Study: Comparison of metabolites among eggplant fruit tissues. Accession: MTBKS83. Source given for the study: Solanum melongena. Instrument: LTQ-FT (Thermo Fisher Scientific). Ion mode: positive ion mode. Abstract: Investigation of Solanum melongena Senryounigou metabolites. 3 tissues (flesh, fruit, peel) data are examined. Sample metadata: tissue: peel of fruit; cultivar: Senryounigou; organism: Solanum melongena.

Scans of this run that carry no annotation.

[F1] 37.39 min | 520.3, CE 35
mz,intensity
184.1,100
500.4,54
501.4,20
185.1,10
502.4,4

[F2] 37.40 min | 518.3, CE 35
mz,intensity
184.1,100
500.3,41
501.5,9
185.1,4

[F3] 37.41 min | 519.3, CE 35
mz,intensity
184.1,100
500.4,50
501.4,12
185.1,6

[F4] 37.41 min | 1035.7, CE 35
mz,intensity
518.3,100
500.4,51
519.4,20
532.3,9
501.3,6
701.3,6

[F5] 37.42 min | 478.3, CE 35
mz,intensity
337.3,100
338.3,17
460.2,4

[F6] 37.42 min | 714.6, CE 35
mz,intensity
696.4,100
573.5,23
534.5,16
574.5,8

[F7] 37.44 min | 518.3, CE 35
mz,intensity
184.1,100
500.4,42
501.5,13
185.1,5

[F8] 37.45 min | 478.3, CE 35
mz,intensity
337.3,100
338.4,17
460.2,4

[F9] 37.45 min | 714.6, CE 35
mz,intensity
696.4,100
573.4,22
534.4,16
574.6,7

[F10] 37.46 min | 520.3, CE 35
mz,intensity
184.2,100
500.4,58
501.4,17
185.1,7
502.5,3

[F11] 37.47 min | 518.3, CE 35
mz,intensity
184.1,100
500.4,47
501.3,14
185.1,4

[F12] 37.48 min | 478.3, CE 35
mz,intensity
337.4,100
338.3,16
460.2,3

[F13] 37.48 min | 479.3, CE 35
mz,intensity
337.4,100
338.3,19
460.3,4

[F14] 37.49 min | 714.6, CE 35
mz,intensity
696.4,100
573.5,22
534.4,18
574.6,7
516.5,3

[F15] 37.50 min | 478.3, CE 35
mz,intensity
337.3,100
338.3,18
460.2,3

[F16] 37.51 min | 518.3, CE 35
mz,intensity
184.1,100
500.3,47
501.4,8
185.2,4

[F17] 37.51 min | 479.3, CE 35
mz,intensity
337.4,100
338.4,22
460.2,4

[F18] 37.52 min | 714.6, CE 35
mz,intensity
696.4,100
573.5,24
534.4,14
574.5,9

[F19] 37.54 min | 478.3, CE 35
mz,intensity
337.3,100
338.4,17
460.2,3

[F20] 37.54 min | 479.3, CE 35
mz,intensity
337.3,100
338.3,25
460.2,5

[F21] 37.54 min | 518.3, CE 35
mz,intensity
184.2,100
500.3,48
501.5,9
185.1,4

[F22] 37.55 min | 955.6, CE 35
mz,intensity
478.2,100
337.4,73
479.2,6

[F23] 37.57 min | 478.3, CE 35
mz,intensity
337.4,100
338.3,17
460.3,3

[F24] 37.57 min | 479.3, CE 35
mz,intensity
337.3,100
338.3,21
460.2,4

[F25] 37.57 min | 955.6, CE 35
mz,intensity
478.2,100
337.4,61
479.2,3

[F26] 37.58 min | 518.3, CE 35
mz,intensity
184.2,100
500.3,47
501.4,11
185.2,4

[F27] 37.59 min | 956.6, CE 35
mz,intensity
478.1,100
337.3,62
479.2,20
338.3,11

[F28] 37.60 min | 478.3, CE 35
mz,intensity
337.3,100
338.3,16
460.3,4

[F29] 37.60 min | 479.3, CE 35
mz,intensity
337.3,100
338.3,24
460.2,4

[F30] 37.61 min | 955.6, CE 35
mz,intensity
478.1,100
337.4,69

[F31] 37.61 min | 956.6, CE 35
mz,intensity
478.2,100
337.3,68
479.2,19
338.3,10

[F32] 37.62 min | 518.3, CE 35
mz,intensity
184.1,100
500.4,46
501.5,11
185.1,4

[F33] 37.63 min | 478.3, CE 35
mz,intensity
337.3,100
338.3,15
460.3,3

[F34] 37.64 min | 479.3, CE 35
mz,intensity
337.4,100
338.3,19
460.2,3

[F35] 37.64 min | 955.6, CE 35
mz,intensity
478.2,100
337.4,73
479.3,8
338.4,6

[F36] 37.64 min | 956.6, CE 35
mz,intensity
478.2,100
337.4,60
479.2,20
338.3,10

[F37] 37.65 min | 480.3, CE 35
mz,intensity
337.3,100
338.3,57
339.4,7
460.2,4

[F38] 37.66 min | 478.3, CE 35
mz,intensity
337.3,100
338.3,16
460.2,3

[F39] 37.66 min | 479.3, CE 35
mz,intensity
337.4,100
338.3,24
460.2,4

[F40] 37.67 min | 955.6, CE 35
mz,intensity
478.2,100
337.3,69
479.3,5

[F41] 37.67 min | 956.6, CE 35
mz,intensity
478.2,100
337.4,61
479.2,19
338.4,11

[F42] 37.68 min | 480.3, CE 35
mz,intensity
337.4,100
338.4,58
339.4,7
460.2,4

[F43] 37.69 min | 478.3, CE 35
mz,intensity
337.3,100
338.3,19
460.2,4

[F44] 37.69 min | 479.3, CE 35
mz,intensity
337.3,100
338.3,22
460.3,3

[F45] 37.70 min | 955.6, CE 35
mz,intensity
478.2,100
337.4,72
479.2,6
338.4,4

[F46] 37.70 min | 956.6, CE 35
mz,intensity
478.2,100
337.3,61
479.2,17
338.4,10

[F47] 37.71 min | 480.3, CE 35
mz,intensity
337.4,100
338.3,53
339.4,7
460.3,4

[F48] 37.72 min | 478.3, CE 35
mz,intensity
337.4,100
338.3,16
460.3,3

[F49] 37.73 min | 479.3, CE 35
mz,intensity
337.4,100
338.3,22
460.3,4

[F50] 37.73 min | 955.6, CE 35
mz,intensity
478.1,100
337.4,69
479.3,8
338.4,5

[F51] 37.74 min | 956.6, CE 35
mz,intensity
478.2,100
337.3,68
479.2,19
338.3,12

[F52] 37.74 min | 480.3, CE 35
mz,intensity
337.4,100
338.4,60
339.4,8
460.2,5

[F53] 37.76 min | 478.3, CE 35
mz,intensity
337.4,100
338.3,15

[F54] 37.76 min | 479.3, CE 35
mz,intensity
337.4,100
338.4,20
460.2,3

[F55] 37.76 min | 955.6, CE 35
mz,intensity
478.2,100
337.3,63
479.2,12
338.4,11

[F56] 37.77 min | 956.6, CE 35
mz,intensity
478.2,100
337.4,60
479.2,16
338.4,11

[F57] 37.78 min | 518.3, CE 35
mz,intensity
184.1,100
500.4,61
501.5,18
185.2,7

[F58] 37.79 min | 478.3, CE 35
mz,intensity
337.3,100
338.3,18
460.2,4

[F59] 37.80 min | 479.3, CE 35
mz,intensity
337.4,100
338.3,20
460.2,4

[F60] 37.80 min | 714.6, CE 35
mz,intensity
696.4,100
573.5,33
534.4,16
574.6,11

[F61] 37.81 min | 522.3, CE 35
mz,intensity
337.4,100
338.3,12
504.2,9

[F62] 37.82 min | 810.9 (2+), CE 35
mz,intensity
736.7,100
680.1,59
1164.6,21
737.6,21
666.2,20
722.6,16
1165.5,11
793.3,10
1221.6,9
787.8,8

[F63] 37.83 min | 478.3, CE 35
mz,intensity
337.4,100
338.3,17
460.3,5

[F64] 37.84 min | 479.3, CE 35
mz,intensity
337.3,100
338.4,20
460.3,3

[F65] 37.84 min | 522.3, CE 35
mz,intensity
337.3,100
338.3,14
504.2,7

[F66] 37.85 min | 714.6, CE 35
mz,intensity
696.3,100
573.5,31
534.4,16
574.6,11
516.5,3
697.5,3

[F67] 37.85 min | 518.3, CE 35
mz,intensity
184.2,100
500.4,68
501.3,19
185.1,6

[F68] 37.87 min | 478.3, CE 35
mz,intensity
337.3,100
338.3,18
460.3,4

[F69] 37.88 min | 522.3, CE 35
mz,intensity
337.3,100
338.3,14
504.2,8

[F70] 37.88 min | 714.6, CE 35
mz,intensity
696.4,100
573.5,33
534.5,13
574.6,10
552.2,3

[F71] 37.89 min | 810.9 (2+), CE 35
mz,intensity
736.6,100
680.1,65
737.6,21
666.1,20
1164.5,19
788.1,19
681.0,16
722.4,12
1221.6,11
723.1,11

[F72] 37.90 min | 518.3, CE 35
mz,intensity
184.2,100
500.3,97
501.4,22
185.1,6

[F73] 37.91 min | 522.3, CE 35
mz,intensity
337.4,100
338.4,15
504.2,8

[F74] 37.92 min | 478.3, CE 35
mz,intensity
337.4,100
338.3,16
460.3,3

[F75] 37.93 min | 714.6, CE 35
mz,intensity
696.4,100
573.5,39
534.5,15
574.6,13
601.6,3
516.6,3

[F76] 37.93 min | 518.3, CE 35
mz,intensity
500.4,100
184.1,67
501.4,22
185.1,3

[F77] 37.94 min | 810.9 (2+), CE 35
mz,intensity
736.6,100
680.1,64
666.2,25
1164.5,21
737.7,20
722.6,18
788.1,14
681.0,13
1165.6,12
1221.6,10

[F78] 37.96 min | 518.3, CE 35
mz,intensity
500.3,100
184.1,57
501.4,23

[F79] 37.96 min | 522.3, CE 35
mz,intensity
337.3,100
338.3,10
504.2,8

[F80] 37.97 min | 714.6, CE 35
mz,intensity
696.4,100
573.4,34
534.4,18
574.5,13
601.5,3

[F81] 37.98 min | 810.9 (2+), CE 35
mz,intensity
736.6,100
679.8,36
680.5,27
1164.6,21
722.7,17
681.1,13
1165.6,13
737.5,12
665.8,10
1065.5,9

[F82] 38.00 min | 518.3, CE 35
mz,intensity
500.4,100
184.2,52
501.4,28

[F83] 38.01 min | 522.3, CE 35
mz,intensity
337.3,100
338.3,12
502.4,7
504.2,6

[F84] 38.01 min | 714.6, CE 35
mz,intensity
696.4,100
573.5,41
534.4,15
574.6,15
516.6,3
697.4,3

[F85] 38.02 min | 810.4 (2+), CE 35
mz,intensity
736.4,100
737.1,90
679.9,74
680.6,57
1164.6,33
722.7,33
666.1,28
788.2,22
1165.6,20
1221.6,16

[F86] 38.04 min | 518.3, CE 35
mz,intensity
500.4,100
184.1,40
501.4,25

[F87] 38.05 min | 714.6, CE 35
mz,intensity
696.4,100
573.4,45
534.5,19
574.5,15
552.2,3

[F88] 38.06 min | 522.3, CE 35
mz,intensity
337.4,100
502.4,19
338.4,13
184.2,6
504.3,6
503.7,4

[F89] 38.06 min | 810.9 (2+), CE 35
mz,intensity
736.6,100
680.1,67
737.5,25
788.2,21
666.1,18
1164.6,17
722.4,13
1165.6,12
681.2,11
793.6,11

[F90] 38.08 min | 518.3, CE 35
mz,intensity
500.3,100
184.1,45
501.4,27

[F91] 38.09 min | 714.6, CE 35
mz,intensity
696.3,100
573.4,46
574.5,16
534.4,15
697.5,4
552.1,3

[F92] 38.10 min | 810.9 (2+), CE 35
mz,intensity
680.1,100
737.1,97
736.4,85
1164.6,33
722.7,25
788.2,22
1165.6,20
666.6,17
1065.6,16
681.1,15

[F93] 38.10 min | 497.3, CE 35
mz,intensity
335.3,100
479.2,40
443.4,33
461.3,21
336.4,21
261.3,20
369.4,14
351.3,13
333.3,11
387.4,10

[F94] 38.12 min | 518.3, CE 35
mz,intensity
500.4,100
184.1,36
501.4,27

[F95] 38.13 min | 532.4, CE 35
mz,intensity
497.3,100
353.3,91
335.3,18
261.3,14
243.3,7
515.0,7

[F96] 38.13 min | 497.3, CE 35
mz,intensity
335.3,100
479.3,31
443.5,29
261.3,23
461.4,22
369.3,22
336.3,16
351.3,16
243.3,10
387.3,9

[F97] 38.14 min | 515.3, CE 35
mz,intensity
497.3,100
353.3,33
479.4,19
461.4,9
261.2,8
498.4,7
335.4,6
420.4,6
419.4,5
262.4,5

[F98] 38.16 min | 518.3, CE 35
mz,intensity
500.4,100
184.1,42
501.4,25

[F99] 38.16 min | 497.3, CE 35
mz,intensity
335.2,100
443.4,30
479.3,26
461.3,18
261.4,18
369.4,16
351.3,15
336.3,14
243.4,10
187.3,8

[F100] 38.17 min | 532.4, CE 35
mz,intensity
497.3,100
353.3,92
335.3,17
261.3,13
243.4,7
515.1,6
514.4,3

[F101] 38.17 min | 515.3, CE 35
mz,intensity
497.3,100
353.3,26
419.4,16
461.3,14
405.3,9
479.2,8
335.3,6
498.2,6
443.4,6
243.3,5

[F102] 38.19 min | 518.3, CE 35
mz,intensity
500.3,100
184.1,40
501.4,24

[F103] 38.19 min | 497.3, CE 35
mz,intensity
335.3,100
443.3,27
479.3,25
461.3,24
369.4,20
336.4,18
261.2,18
351.3,14
243.3,10
333.3,9

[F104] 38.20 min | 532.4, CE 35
mz,intensity
497.2,100
353.3,89
335.3,18
261.2,12
243.3,8
515.2,5
514.5,3

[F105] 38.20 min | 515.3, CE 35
mz,intensity
497.3,100
353.3,49
479.3,16
419.5,15
405.2,12
461.4,11
423.3,6
443.3,5
243.3,5
262.4,5

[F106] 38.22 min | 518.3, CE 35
mz,intensity
500.4,100
184.1,35
501.4,25

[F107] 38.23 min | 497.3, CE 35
mz,intensity
335.3,100
479.3,31
443.3,31
461.3,25
261.2,22
369.4,20
351.3,17
336.3,16
303.4,11
387.3,10

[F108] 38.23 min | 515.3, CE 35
mz,intensity
497.3,100
353.4,33
479.4,16
419.4,10
461.3,9
261.4,9
335.5,6
405.4,6
243.3,4
395.2,3

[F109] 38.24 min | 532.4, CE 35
mz,intensity
497.4,100
353.2,97
335.3,16
261.3,13
243.3,8
515.3,6

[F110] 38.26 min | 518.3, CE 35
mz,intensity
500.4,100
184.1,44
501.5,26

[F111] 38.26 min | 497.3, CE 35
mz,intensity
335.2,100
443.4,31
461.3,28
479.3,28
261.2,22
369.4,20
336.4,19
351.3,14
387.3,10
243.3,10

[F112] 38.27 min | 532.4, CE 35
mz,intensity
497.4,100
353.3,94
335.4,16
261.3,14
515.1,8
243.3,8

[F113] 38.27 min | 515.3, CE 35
mz,intensity
497.3,100
353.3,27
479.3,21
461.3,15
405.3,8
243.4,7
419.5,7
261.3,7
335.3,5
498.4,5

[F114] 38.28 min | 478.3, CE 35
mz,intensity
460.2,100
337.3,99
338.4,19
461.3,17
305.4,5
263.3,5
417.2,4
304.6,4
306.3,4

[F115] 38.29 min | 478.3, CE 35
mz,intensity
460.2,100
337.3,93
461.3,19
338.4,18
263.4,6
417.0,5

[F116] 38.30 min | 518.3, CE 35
mz,intensity
500.4,100
184.1,36
501.4,20

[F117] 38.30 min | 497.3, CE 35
mz,intensity
335.3,100
479.3,30
443.3,24
461.3,22
369.3,19
261.2,18
336.4,16
351.3,16
327.3,9
243.3,9

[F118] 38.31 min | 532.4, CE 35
mz,intensity
497.3,100
353.3,96
335.3,16
261.3,14
243.3,7
515.2,6
514.5,3
